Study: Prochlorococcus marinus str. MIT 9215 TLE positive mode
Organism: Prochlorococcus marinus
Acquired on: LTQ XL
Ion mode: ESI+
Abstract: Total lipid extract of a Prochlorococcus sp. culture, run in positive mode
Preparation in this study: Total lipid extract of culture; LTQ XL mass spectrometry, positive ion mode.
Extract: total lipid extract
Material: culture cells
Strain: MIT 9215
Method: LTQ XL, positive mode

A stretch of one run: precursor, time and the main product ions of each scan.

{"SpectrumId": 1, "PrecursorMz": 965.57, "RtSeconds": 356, "mzs": [641.219, 687.146, 686.192, 669.261, 623.107, 685.299, 932.423, 654.212, 936.320, 919.336, 642.220, 626.219, 947.653, 933.445, 627.279, 905.462, 688.249, 937.513], "intensities": [100, 56, 16, 10, 8, 8, 7, 7, 6, 5, 5, 5, 5, 5, 4, 3, 3, 3]}

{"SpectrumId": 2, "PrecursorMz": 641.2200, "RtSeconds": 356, "mzs": [613.309, 581.196, 609.319, 582.286, 537.295, 553.345, 565.333, 614.263, 597.279, 610.366, 623.346, 608.681, 568.230], "intensities": [100, 93, 20, 11, 11, 7, 7, 5, 4, 3, 2, 2, 2]}

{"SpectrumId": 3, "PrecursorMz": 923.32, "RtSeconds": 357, "mzs": [643.249, 644.261, 904.359, 645.235, 625.241, 642.390, 903.330, 626.236, 627.220, 893.417, 905.374, 593.243, 894.446, 646.231, 875.531, 876.591, 597.382], "intensities": [100, 53, 37, 26, 19, 16, 15, 13, 8, 5, 5, 4, 4, 4, 2, 2, 2]}

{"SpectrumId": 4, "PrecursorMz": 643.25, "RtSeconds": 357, "mzs": [625.227, 615.243, 597.239, 626.356, 593.193, 598.327, 616.262, 614.177, 611.223, 565.213, 583.234, 612.314, 594.277, 584.220, 566.248, 537.282, 569.337, 538.272], "intensities": [100, 71, 57, 39, 28, 26, 25, 24, 23, 18, 17, 15, 13, 10, 10, 9, 7, 6]}

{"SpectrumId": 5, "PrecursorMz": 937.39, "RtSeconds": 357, "mzs": [659.276, 615.280, 658.457, 657.306, 641.254, 893.402, 660.217, 865.412, 614.489, 627.308, 642.245, 656.403, 555.385, 631.266, 587.302, 616.259, 572.344, 919.402], "intensities": [100, 34, 30, 21, 21, 20, 17, 12, 10, 10, 6, 6, 5, 5, 5, 5, 4, 4]}

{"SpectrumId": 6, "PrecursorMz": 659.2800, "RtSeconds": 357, "mzs": [615.182, 641.232, 599.243, 631.246, 572.263, 603.306, 571.313, 555.347, 609.204, 587.247, 613.343, 627.321, 616.276, 528.282, 565.146, 642.258, 640.357, 626.238], "intensities": [100, 34, 25, 25, 16, 14, 13, 13, 12, 11, 9, 8, 7, 6, 5, 5, 4, 4]}

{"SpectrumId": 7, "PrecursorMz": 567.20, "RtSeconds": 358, "mzs": [453.267, 454.317, 480.243, 539.290, 481.203, 540.237, 466.282, 479.264, 507.292, 482.211, 465.221, 508.393, 493.272, 524.283], "intensities": [100, 35, 34, 33, 27, 17, 8, 7, 6, 6, 5, 4, 3, 3]}

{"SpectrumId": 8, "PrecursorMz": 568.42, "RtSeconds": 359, "mzs": [476.437, 453.210, 539.295, 480.240, 481.225, 454.257, 550.471, 549.389, 479.437, 540.321, 455.252, 535.331, 507.312, 415.392, 553.427, 465.219, 466.204, 482.212], "intensities": [100, 47, 21, 17, 10, 10, 9, 5, 5, 5, 5, 4, 4, 4, 4, 4, 3, 3]}

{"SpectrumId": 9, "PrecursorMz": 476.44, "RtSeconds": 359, "mzs": [458.407, 239.267, 443.410, 461.352, 255.231, 272.174, 323.295, 270.227, 225.210, 159.111, 157.031, 217.171, 197.127, 187.153, 201.092, 355.339, 253.173, 257.217], "intensities": [100, 60, 57, 56, 51, 40, 38, 36, 34, 31, 30, 30, 29, 29, 28, 27, 27, 26]}

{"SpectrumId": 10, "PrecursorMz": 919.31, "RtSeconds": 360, "mzs": [641.208, 643.246, 642.236, 623.183, 625.238, 887.541, 644.217], "intensities": [100, 18, 12, 5, 4, 3, 3]}

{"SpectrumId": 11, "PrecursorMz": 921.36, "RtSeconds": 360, "mzs": [643.227, 641.221, 642.259, 625.248, 644.229, 903.333, 623.181, 893.521, 593.295, 645.258, 902.343, 626.240, 624.262, 597.393, 887.434], "intensities": [100, 94, 64, 18, 17, 9, 5, 4, 3, 3, 3, 3, 3, 2, 2]}

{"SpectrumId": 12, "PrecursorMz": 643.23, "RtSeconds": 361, "mzs": [614.224, 615.230, 625.217, 597.211, 611.278, 610.297, 583.230, 593.223, 565.170, 538.264, 624.191, 626.342, 592.162, 598.196, 537.295, 582.311, 612.315, 616.159], "intensities": [100, 58, 50, 30, 22, 16, 14, 14, 11, 10, 8, 8, 8, 7, 7, 6, 6, 4]}

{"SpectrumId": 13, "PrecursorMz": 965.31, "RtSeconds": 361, "mzs": [641.242, 687.264, 685.188, 686.226, 931.554, 669.298, 684.231, 626.228, 654.144, 935.385, 623.253, 653.140, 936.407, 945.610, 903.539, 932.596, 904.803, 642.265], "intensities": [100, 59, 22, 17, 15, 10, 7, 7, 7, 7, 6, 5, 5, 5, 5, 5, 4, 4]}

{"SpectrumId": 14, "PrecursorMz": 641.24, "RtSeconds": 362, "mzs": [581.202, 613.216, 609.307, 553.201, 565.192, 537.290, 535.227, 614.285, 597.541, 563.296], "intensities": [100, 51, 18, 9, 8, 4, 3, 3, 2, 2]}

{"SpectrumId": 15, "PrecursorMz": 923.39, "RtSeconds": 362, "mzs": [643.259, 644.238, 645.272, 904.286, 642.484, 903.398, 625.206, 626.227, 627.254, 893.468, 905.329, 646.280, 593.246, 894.528, 641.258, 875.606], "intensities": [100, 56, 30, 27, 22, 18, 17, 12, 7, 5, 5, 4, 3, 3, 2, 2]}

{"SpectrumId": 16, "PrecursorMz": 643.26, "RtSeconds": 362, "mzs": [615.248, 625.285, 597.273, 626.292, 614.250, 616.363, 598.328, 593.239, 565.235, 611.241, 583.277, 594.295, 612.235, 584.281, 538.334, 537.259, 566.311, 539.316], "intensities": [100, 89, 50, 43, 34, 32, 30, 24, 23, 21, 18, 14, 13, 10, 10, 9, 9, 7]}

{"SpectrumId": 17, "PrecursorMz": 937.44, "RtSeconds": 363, "mzs": [659.269, 615.235, 658.436, 657.317, 641.234, 893.416, 660.270, 627.302, 642.256, 865.461, 614.268, 555.293, 572.312, 616.167, 599.357, 587.283, 919.421, 586.378], "intensities": [100, 39, 33, 26, 23, 22, 19, 13, 12, 10, 7, 6, 6, 5, 5, 4, 4, 4]}

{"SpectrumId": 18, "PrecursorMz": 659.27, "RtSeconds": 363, "mzs": [615.156, 641.226, 599.144, 631.197, 572.337, 555.171, 616.274, 627.212, 571.202, 587.310, 609.257, 613.261, 603.373, 642.318, 600.275, 626.182, 528.360, 632.312], "intensities": [100, 31, 27, 26, 23, 22, 18, 14, 13, 13, 12, 12, 11, 10, 8, 7, 7, 6]}

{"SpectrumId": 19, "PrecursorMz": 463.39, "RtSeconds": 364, "mzs": [337.132, 377.172, 338.257, 199.167, 378.263, 215.112, 445.244, 243.183, 449.212, 431.403, 426.844, 391.248, 436.224, 448.270, 406.202, 296.284, 444.270, 155.083], "intensities": [100, 30, 17, 10, 8, 7, 6, 5, 4, 3, 3, 3, 3, 3, 2, 2, 2, 2]}

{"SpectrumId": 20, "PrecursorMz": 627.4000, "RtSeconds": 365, "mzs": [567.281, 568.283, 479.226, 566.264, 595.303, 480.328, 599.291, 596.307, 594.268], "intensities": [100, 47, 10, 7, 6, 5, 4, 3, 3]}

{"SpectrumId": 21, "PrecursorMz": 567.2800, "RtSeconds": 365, "mzs": [453.241, 539.237, 480.205, 454.336, 481.257, 540.355, 466.263, 479.302, 507.237, 465.313, 482.257, 510.231, 493.271, 467.316, 508.419, 509.316, 535.292, 524.309], "intensities": [100, 40, 38, 33, 24, 16, 10, 9, 8, 6, 5, 4, 4, 3, 3, 3, 3, 3]}

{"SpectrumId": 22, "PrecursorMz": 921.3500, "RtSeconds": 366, "mzs": [641.293, 643.216, 642.275, 644.230, 625.245, 903.308, 623.189, 902.476, 645.278, 624.390, 593.249, 887.502, 893.610, 626.260, 592.270], "intensities": [100, 82, 67, 15, 15, 9, 4, 3, 3, 3, 3, 3, 3, 2, 2]}

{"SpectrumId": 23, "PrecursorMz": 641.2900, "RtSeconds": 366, "mzs": [613.240, 614.213, 537.231, 609.182, 610.280, 623.197, 538.270, 592.277, 624.327, 582.312], "intensities": [100, 58, 11, 9, 7, 5, 5, 4, 3, 2]}

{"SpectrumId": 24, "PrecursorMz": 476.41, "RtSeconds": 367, "mzs": [458.448, 239.072, 272.302, 370.435, 323.194, 461.370, 443.387, 187.104, 171.047, 255.229, 270.282, 213.213, 211.163, 271.122, 197.159, 201.101, 257.253, 253.167], "intensities": [100, 55, 50, 41, 40, 39, 36, 36, 34, 32, 32, 31, 30, 29, 28, 28, 27, 26]}

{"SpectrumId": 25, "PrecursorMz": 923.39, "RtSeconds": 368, "mzs": [643.311, 644.312, 645.289, 904.309, 642.413, 625.241, 903.423, 626.292, 627.284, 905.362, 646.349, 893.435, 641.297, 894.556, 593.241], "intensities": [100, 50, 24, 22, 19, 16, 11, 8, 7, 5, 5, 4, 2, 2, 2]}

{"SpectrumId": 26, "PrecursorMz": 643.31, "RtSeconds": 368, "mzs": [615.283, 625.282, 597.255, 614.196, 626.223, 616.298, 593.241, 598.264, 611.275, 583.273, 565.261, 612.236, 537.193, 539.254, 594.286, 538.291, 566.321, 584.273], "intensities": [100, 72, 42, 39, 37, 34, 24, 23, 19, 16, 15, 13, 9, 9, 8, 8, 8, 8]}

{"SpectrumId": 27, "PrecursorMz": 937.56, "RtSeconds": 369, "mzs": [659.227, 615.244, 658.361, 657.388, 660.255, 641.287, 893.370, 627.233, 642.312, 656.545, 614.315, 616.305, 865.506, 572.322, 555.334, 628.334, 631.291, 919.366], "intensities": [100, 31, 25, 24, 23, 22, 19, 11, 10, 8, 8, 7, 7, 5, 5, 5, 4, 4]}

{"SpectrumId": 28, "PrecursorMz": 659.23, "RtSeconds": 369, "mzs": [615.146, 641.258, 599.254, 631.176, 572.280, 555.263, 616.250, 609.224, 571.334, 587.216, 627.272, 613.186, 642.293, 603.287, 600.246, 565.175, 556.282, 632.237], "intensities": [100, 44, 25, 23, 20, 18, 17, 16, 14, 13, 11, 10, 8, 8, 7, 7, 7, 6]}

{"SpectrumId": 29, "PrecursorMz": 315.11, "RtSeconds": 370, "mzs": [165.067, 209.126, 132.979, 121.014, 227.112, 177.093, 271.248, 89.031, 252.978, 147.079, 221.033, 191.085, 163.087, 92.958, 167.068, 235.201], "intensities": [100, 88, 68, 39, 17, 15, 14, 12, 5, 4, 4, 3, 3, 3, 2, 2]}

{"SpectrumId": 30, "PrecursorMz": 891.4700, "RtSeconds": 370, "mzs": [613.281, 612.294, 553.277, 581.211, 611.268, 614.268, 831.354, 582.281, 554.297], "intensities": [100, 57, 25, 24, 18, 7, 4, 3, 3]}

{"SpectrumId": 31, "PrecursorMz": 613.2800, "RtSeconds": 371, "mzs": [553.237, 581.248, 479.221, 552.261, 580.430, 480.311, 539.260, 554.285, 585.361], "intensities": [100, 91, 48, 44, 32, 11, 7, 3, 3]}

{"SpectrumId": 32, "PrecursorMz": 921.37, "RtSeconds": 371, "mzs": [641.237, 643.197, 642.255, 625.269, 644.221, 903.371, 623.199, 645.190, 893.506, 624.354, 626.318], "intensities": [100, 76, 66, 13, 13, 7, 3, 3, 3, 2, 2]}

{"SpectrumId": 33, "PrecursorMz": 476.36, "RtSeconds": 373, "mzs": [458.421, 461.468, 239.161, 323.263, 370.332, 270.260, 257.124, 443.429, 183.092, 187.134, 185.016, 255.252, 144.996, 175.146, 159.123, 283.141, 355.211, 217.164], "intensities": [100, 77, 57, 55, 51, 50, 41, 41, 41, 36, 34, 33, 31, 29, 29, 27, 27, 27]}

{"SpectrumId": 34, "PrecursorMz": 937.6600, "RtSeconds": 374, "mzs": [659.213, 615.242, 660.204, 658.256, 893.288, 641.282, 657.314, 627.318, 642.268, 614.387, 572.336, 865.472, 616.185, 656.485, 919.490, 599.225, 555.323, 631.341], "intensities": [100, 32, 24, 22, 19, 19, 17, 11, 8, 7, 7, 7, 6, 4, 4, 4, 4, 4]}

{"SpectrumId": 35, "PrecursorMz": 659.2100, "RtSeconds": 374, "mzs": [615.167, 641.230, 572.222, 631.253, 616.279, 599.199, 609.154, 555.175, 571.242, 613.214, 627.264, 603.306, 642.342, 587.276, 600.166, 528.326, 632.411, 610.256], "intensities": [100, 31, 26, 23, 21, 20, 18, 18, 15, 12, 11, 11, 10, 10, 9, 7, 6, 6]}

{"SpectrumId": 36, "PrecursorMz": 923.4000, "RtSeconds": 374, "mzs": [643.275, 644.308, 645.254, 904.293, 642.253, 625.286, 903.270, 626.342, 627.278, 905.372, 646.290, 894.585, 593.409, 893.554], "intensities": [100, 39, 22, 20, 16, 14, 9, 7, 5, 4, 4, 3, 3, 3]}

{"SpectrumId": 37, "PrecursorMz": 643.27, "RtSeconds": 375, "mzs": [615.288, 625.207, 614.304, 597.269, 616.291, 626.256, 611.221, 598.314, 593.260, 583.326, 565.218, 594.285, 539.302, 612.205, 538.309, 584.278, 537.252, 566.307], "intensities": [100, 55, 39, 33, 32, 24, 18, 16, 16, 12, 12, 11, 10, 9, 7, 7, 7, 6]}

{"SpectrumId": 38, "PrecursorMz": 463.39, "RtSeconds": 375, "mzs": [337.191, 377.179, 199.027, 338.241, 215.134, 243.222, 378.224, 445.385, 444.661, 391.262, 185.959, 431.257], "intensities": [100, 29, 16, 15, 12, 6, 5, 5, 4, 4, 2, 2]}

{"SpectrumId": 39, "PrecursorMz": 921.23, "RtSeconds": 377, "mzs": [641.269, 643.259, 642.258, 625.249, 644.292, 903.290, 623.202, 893.339, 624.248, 593.233, 645.236], "intensities": [100, 61, 59, 9, 6, 4, 3, 2, 2, 2, 2]}

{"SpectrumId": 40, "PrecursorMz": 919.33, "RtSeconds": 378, "mzs": [641.243, 642.235, 643.241, 644.228, 623.321, 625.301], "intensities": [100, 12, 10, 3, 3, 2]}

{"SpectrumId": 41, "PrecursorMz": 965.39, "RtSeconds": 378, "mzs": [641.254, 687.229, 686.325, 685.307, 669.357, 931.469, 684.418, 936.371, 947.604, 653.389, 932.437, 935.492, 945.524, 642.138, 623.112, 919.558, 937.508, 654.235], "intensities": [100, 83, 24, 16, 13, 9, 7, 6, 6, 6, 6, 5, 5, 5, 5, 5, 5, 4]}

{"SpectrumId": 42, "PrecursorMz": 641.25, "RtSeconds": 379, "mzs": [581.216, 613.327, 609.237, 565.355, 553.221, 537.316, 582.229, 614.236, 597.250, 623.286], "intensities": [100, 43, 16, 7, 5, 5, 4, 3, 3, 3]}

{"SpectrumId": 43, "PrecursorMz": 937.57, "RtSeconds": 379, "mzs": [659.208, 615.217, 658.396, 660.232, 641.232, 657.271, 893.439, 627.285, 865.423, 642.237, 614.383, 616.288, 919.488, 892.708, 555.233, 572.302, 599.215, 587.267], "intensities": [100, 31, 30, 26, 21, 18, 14, 11, 9, 9, 8, 6, 6, 6, 6, 5, 5, 5]}

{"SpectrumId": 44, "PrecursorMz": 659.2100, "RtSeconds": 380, "mzs": [615.115, 641.275, 599.292, 631.313, 572.310, 555.295, 571.279, 627.242, 616.254, 609.242, 587.309, 613.240, 528.425, 600.434, 603.298, 626.244, 642.324, 640.406], "intensities": [100, 49, 28, 25, 24, 22, 19, 15, 14, 13, 13, 12, 9, 9, 7, 7, 7, 6]}

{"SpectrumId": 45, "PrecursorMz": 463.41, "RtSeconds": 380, "mzs": [337.156, 377.210, 199.116, 338.250, 215.115, 378.220, 445.136, 391.301, 185.963, 243.164, 171.007, 444.355, 155.946, 432.219], "intensities": [100, 29, 18, 17, 10, 8, 7, 5, 3, 3, 2, 2, 2, 2]}

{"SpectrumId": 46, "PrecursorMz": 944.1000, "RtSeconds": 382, "mzs": [665.246, 915.515, 664.264, 647.224, 666.248, 663.420, 924.522, 916.657, 646.521, 925.538, 648.221, 897.619, 883.343, 914.500, 910.379, 633.305, 605.184, 911.582], "intensities": [100, 24, 23, 22, 18, 12, 5, 5, 5, 5, 4, 4, 4, 4, 3, 3, 3, 3]}

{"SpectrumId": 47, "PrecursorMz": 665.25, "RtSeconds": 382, "mzs": [647.278, 615.212, 633.282, 646.314, 648.353, 637.377, 621.330, 632.236, 591.146, 622.296, 634.257, 620.193, 619.454, 592.220, 602.317, 605.332, 548.410, 589.244], "intensities": [100, 34, 30, 17, 16, 8, 8, 7, 5, 5, 5, 4, 4, 4, 4, 4, 3, 3]}

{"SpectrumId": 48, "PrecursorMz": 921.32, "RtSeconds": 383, "mzs": [641.248, 643.239, 642.249, 625.291, 644.273, 903.174, 623.180, 645.291], "intensities": [100, 67, 63, 12, 10, 6, 3, 2]}

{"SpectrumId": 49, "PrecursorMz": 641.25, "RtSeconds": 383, "mzs": [613.226, 614.227, 537.281, 609.192, 538.330, 610.232, 623.192, 592.339, 597.341, 582.271], "intensities": [100, 54, 10, 6, 4, 4, 4, 3, 2, 2]}

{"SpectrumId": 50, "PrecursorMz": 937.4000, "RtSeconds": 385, "mzs": [659.227, 615.256, 658.383, 657.315, 893.394, 641.333, 660.195, 627.290, 865.386, 614.427, 572.376, 642.235, 892.425, 905.500, 613.485, 631.321, 656.396, 587.374], "intensities": [100, 27, 26, 19, 18, 18, 17, 13, 11, 10, 8, 7, 7, 5, 5, 5, 4, 4]}

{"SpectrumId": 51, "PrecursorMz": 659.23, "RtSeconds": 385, "mzs": [615.239, 641.226, 599.178, 631.237, 572.258, 555.238, 571.234, 609.225, 642.295, 613.224, 587.350, 627.234, 528.346, 603.348, 616.281, 614.274, 600.305, 626.201], "intensities": [100, 60, 34, 29, 24, 19, 14, 13, 13, 12, 12, 11, 9, 9, 9, 8, 7, 7]}

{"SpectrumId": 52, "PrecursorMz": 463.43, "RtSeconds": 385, "mzs": [337.177, 377.285, 199.077, 338.200, 215.149, 378.327, 445.360, 243.026, 391.330, 184.991, 186.062, 449.353, 171.080, 427.035, 431.269, 446.317], "intensities": [100, 30, 20, 17, 14, 7, 6, 5, 3, 3, 3, 3, 2, 2, 2, 2]}

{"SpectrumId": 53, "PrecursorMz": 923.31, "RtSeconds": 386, "mzs": [643.292, 644.298, 642.490, 645.306, 904.251, 625.230, 903.278, 626.293, 627.370, 641.431, 893.472, 593.199, 905.290, 894.440, 611.233], "intensities": [100, 47, 25, 24, 16, 15, 11, 9, 7, 4, 3, 3, 3, 3, 2]}

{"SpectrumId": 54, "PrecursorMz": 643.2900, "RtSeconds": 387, "mzs": [615.231, 625.257, 614.187, 597.216, 616.331, 626.287, 598.268, 611.266, 593.226, 583.207, 565.230, 539.253, 612.261, 594.224, 537.232, 584.259, 566.244, 538.218], "intensities": [100, 64, 33, 32, 30, 25, 21, 18, 17, 14, 11, 9, 9, 9, 8, 7, 7, 6]}

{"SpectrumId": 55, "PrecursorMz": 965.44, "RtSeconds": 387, "mzs": [687.230, 641.246, 686.262, 685.288, 932.529, 931.514, 669.260, 688.345, 947.720, 623.311, 654.201, 936.462, 653.299, 642.325, 684.333, 655.216, 635.070, 627.326], "intensities": [100, 94, 22, 13, 9, 9, 8, 7, 7, 7, 6, 5, 5, 5, 5, 4, 4, 4]}

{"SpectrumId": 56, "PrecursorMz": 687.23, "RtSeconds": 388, "mzs": [641.260, 659.339, 669.334, 613.277, 640.650, 631.274, 627.249, 642.219, 626.296, 658.134, 654.271, 670.380, 668.620, 581.123, 623.354, 655.255, 609.295, 599.309], "intensities": [100, 27, 17, 11, 11, 11, 10, 7, 6, 6, 5, 5, 5, 4, 3, 3, 2, 2]}

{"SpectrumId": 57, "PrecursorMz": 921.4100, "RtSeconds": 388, "mzs": [641.237, 643.237, 642.238, 644.261, 625.216, 903.244, 626.260, 593.302, 893.355, 645.185, 623.218, 627.232], "intensities": [100, 74, 65, 17, 13, 10, 3, 3, 3, 3, 3, 2]}

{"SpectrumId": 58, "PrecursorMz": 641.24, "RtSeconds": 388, "mzs": [613.200, 614.231, 537.217, 609.142, 610.296, 538.310, 623.205, 592.290, 598.340, 597.268, 582.307], "intensities": [100, 53, 11, 6, 5, 5, 3, 3, 2, 2, 2]}

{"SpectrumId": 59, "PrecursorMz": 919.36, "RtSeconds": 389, "mzs": [641.205, 642.224, 643.239, 644.192, 623.154, 887.528, 639.310, 625.271], "intensities": [100, 16, 10, 3, 3, 2, 2, 2]}

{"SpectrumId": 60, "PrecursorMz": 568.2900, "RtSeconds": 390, "mzs": [476.391, 453.264, 539.262, 550.366, 480.292, 454.251, 549.313, 481.271, 507.201, 305.159, 458.461, 535.297, 540.366, 509.219, 415.272, 553.575, 209.060, 283.261], "intensities": [100, 27, 11, 9, 8, 8, 6, 6, 5, 4, 4, 4, 4, 4, 4, 4, 3, 3]}
